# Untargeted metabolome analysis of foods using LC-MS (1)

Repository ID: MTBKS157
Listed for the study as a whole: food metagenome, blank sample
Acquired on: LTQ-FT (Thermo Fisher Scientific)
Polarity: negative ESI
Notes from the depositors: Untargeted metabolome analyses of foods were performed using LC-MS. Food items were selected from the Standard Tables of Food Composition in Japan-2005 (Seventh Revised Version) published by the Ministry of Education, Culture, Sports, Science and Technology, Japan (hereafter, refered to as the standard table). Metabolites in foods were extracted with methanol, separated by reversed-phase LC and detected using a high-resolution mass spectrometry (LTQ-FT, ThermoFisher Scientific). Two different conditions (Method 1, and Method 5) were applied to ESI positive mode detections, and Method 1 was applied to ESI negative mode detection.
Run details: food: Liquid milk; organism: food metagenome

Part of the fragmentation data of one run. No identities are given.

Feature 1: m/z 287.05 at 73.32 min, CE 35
243.2350 2
251.1812 100
269.1077 5

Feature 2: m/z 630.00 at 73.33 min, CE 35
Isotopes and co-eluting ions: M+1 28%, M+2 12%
376.9996 27
378.0146 37
379.0543 100

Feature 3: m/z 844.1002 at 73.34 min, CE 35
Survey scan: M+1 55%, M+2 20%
593.1678 53
594.1495 100
595.1207 92

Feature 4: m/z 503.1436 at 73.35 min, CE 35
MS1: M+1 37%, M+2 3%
251.1595 100
428.2242 2
448.1830 2
457.2464 5
466.3533 7
467.4209 3
468.2713 2
484.8345 5

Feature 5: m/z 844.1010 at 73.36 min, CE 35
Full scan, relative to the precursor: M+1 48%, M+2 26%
593.1168 100

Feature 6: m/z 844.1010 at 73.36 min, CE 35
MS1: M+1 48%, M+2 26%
593.2869 51
594.2355 100
595.1588 85

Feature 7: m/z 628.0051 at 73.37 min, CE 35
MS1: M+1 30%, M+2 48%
377.0320 28
378.0146 30
379.0617 100

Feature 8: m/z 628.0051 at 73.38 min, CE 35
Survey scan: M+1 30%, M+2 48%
377.0192 100
378.0172 15

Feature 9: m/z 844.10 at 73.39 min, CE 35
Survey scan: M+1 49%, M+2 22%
593.1073 100

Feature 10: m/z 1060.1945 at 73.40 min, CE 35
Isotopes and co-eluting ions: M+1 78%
808.6675 15
809.2848 100

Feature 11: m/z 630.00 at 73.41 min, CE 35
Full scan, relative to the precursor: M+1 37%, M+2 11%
377.0134 29
378.0370 34
378.9850 100

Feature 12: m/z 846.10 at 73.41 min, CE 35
593.1461 44
594.1520 100
595.1996 89
